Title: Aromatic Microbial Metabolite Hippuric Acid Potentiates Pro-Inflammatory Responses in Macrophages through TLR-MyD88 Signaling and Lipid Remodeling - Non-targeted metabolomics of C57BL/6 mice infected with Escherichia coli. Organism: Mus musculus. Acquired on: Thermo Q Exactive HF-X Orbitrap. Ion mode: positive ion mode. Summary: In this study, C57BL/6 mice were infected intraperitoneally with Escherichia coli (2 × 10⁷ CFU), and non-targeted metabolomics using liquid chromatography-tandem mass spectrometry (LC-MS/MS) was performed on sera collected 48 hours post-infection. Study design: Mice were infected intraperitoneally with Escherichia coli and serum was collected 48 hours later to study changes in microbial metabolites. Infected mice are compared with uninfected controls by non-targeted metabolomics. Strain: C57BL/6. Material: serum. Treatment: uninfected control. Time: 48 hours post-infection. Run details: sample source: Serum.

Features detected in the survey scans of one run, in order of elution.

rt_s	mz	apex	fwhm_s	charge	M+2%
967	79.7245	3.3e5	16	-	-
967	68.7330	3.2e5	19	-	-
968	508.8475	5.1e6	16	-	-
968	658.7759	3.8e6	13	1	-
968	236.9224	2.5e6	17	-	-
968	698.7941	2.5e6	13	-	-
968	499.8290	1.8e6	15	-	-
968	354.8956	1.3e6	15	-	-
968	528.8568	1.3e6	13	-	-
968	665.8210	1.2e6	11	-	-
968	455.8650	1.1e6	16	-	-
968	696.8218	1.1e6	13	-	-
968	420.8677	8.6e5	16	-	-
968	656.8029	7.1e5	8	-	-
968	102.9745	7.0e5	13	-	-
968	645.8123	6.6e5	11	-	-
968	591.3587	6.3e5	12	2	-
968	190.9543	5.1e5	17	-	-
968	560.3587	4.4e5	9	-	-
968	371.8828	4.4e5	15	-	-
968	111.7102	4.2e5	17	-	-
968	464.8577	4.2e5	13	-	-
968	443.9050	4.1e5	15	-	-
968	686.8329	3.6e5	11	-	-
968	157.1227	3.3e5	242	-	-
968	498.8102	3.2e5	26	-	-
968	307.8965	3.2e5	10	-	-
969	610.8664	3.9e6	17	1	-
969	601.8480	2.2e6	16	-	-
969	276.9148	2.1e6	18	-	-
969	738.8131	1.8e6	11	-	-
969	147.9984	1.6e6	19	-	-
969	664.3503	9.9e5	11	-	-
969	707.8127	7.8e5	7	-	-
969	239.0894	7.2e5	23	-	-
969	447.3485	7.1e5	10	-	-
969	742.7583	5.3e5	8	-	-
969	602.3497	4.9e5	15	-	-
969	465.8869	4.8e5	15	-	-
969	169.9804	4.5e5	19	-	-
